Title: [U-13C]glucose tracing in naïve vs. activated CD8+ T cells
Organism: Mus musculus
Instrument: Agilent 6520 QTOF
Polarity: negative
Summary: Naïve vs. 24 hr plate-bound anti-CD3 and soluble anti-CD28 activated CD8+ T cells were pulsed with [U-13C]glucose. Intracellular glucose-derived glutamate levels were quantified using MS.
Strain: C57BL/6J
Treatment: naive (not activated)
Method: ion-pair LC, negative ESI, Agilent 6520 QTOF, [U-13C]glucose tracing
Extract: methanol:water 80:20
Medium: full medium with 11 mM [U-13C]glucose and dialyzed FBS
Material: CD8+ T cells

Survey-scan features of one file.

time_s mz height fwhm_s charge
209 275.000 2.1e3 16 -
209 331.005 1.9e3 10 -
209 531.012 1.6e3 9 -
209 511.025 1.1e3 7 -
209 269.003 2.2e3 3 -
209 168.993 2.0e3 8 -
209 235.001 1.6e3 3 -
209 501.022 1.3e3 9 -
209 209.006 3.2e3 57 -
209 361.010 2.2e3 2 -
209 275.003 1.7e3 2 -
209 263.006 1.6e3 2 -
209 101.021 1.4e3 8 -
209 537.023 1.4e3 13 -
210 273.014 2.3e3 21 -
210 405.019 1.9e3 4 -
210 257.006 1.9e3 2 -
210 377.013 1.8e3 8 -
210 527.035 1.1e3 2 -
210 295.015 2.5e3 5 -
210 505.019 1.5e3 22 -
210 475.018 1.5e3 20 -
210 261.006 1.2e3 5 -
210 159.007 1.1e3 3 -
210 393.012 1.9e3 15 -
210 253.000 1.6e3 2 -
210 313.011 1.5e3 2 -
210 557.032 1.1e3 7 -
210 401.018 2.2e3 6 -
210 379.006 2.0e3 20 -
210 212.995 1.8e3 14 -
210 455.014 1.8e3 4 -
210 285.002 1.7e3 2 -
210 435.013 1.7e3 7 -
210 561.034 1.1e3 4 -
210 273.016 2.3e3 18 -
210 223.005 1.7e3 4 -
210 457.015 1.6e3 2 -
210 447.018 1.6e3 9 -
210 551.025 1.4e3 9 -
210 145.924 1.3e3 28 -
211 313.015 1.6e3 2 -
211 401.012 2.1e3 5 -
211 463.019 1.4e3 2 -
211 493.024 1.3e3 4 -
211 583.037 1.1e3 2 -
211 539.029 1.1e3 4 -
211 571.025 1.1e3 13 -
211 180.992 2.9e3 12 -
211 471.019 1.7e3 38 -
211 269.001 2.3e3 2 -
211 283.009 1.6e3 9 -
211 515.025 1.6e3 8 -
211 217.015 1.3e3 6 -
211 549.027 1.2e3 12 -
212 323.011 2.9e3 29 -
212 301.012 2.4e3 23 -
212 195.812 2.1e3 23 -
212 463.021 1.9e3 17 -
212 441.015 1.7e3 3 -
212 139.003 1.7e3 8 -
212 409.016 1.6e3 6 -
212 459.024 1.4e3 2 -
212 547.026 1.2e3 4 -
212 162.996 3.0e3 11 -
212 519.026 1.6e3 44 -
212 100.999 1.5e3 2 -
212 239.004 1.5e3 4 -
212 561.026 1.2e3 6 -
212 165.017 2.4e3 9 -
212 265.000 2.3e3 20 -
212 387.016 2.0e3 28 -
212 487.024 2.0e3 29 -
212 433.020 1.9e3 23 -
212 479.022 1.4e3 19 -
212 489.017 1.3e3 2 -
212 563.030 1.3e3 4 -
212 369.013 2.4e3 16 -
212 375.011 2.0e3 15 -
212 321.009 1.8e3 5 -
212 127.005 1.4e3 12 -
212 186.997 1.3e3 1 -
212 569.027 1.2e3 15 -
213 317.008 2.5e3 8 -
213 417.015 2.1e3 16 -
213 305.011 2.0e3 5 -
213 321.012 2.0e3 5 -
213 301.016 2.0e3 3 -
213 299.012 1.9e3 7 -
213 365.015 1.9e3 10 -
213 421.017 1.7e3 21 -
213 407.012 1.7e3 10 -
213 135.971 1.5e3 12 -
213 523.028 1.4e3 5 -
213 573.023 1.1e3 3 -
213 455.019 1.8e3 12 -
213 199.806 1.2e3 16 -
213 159.004 1.2e3 2 -
213 197.809 2.3e3 24 -
213 257.003 1.8e3 1 -
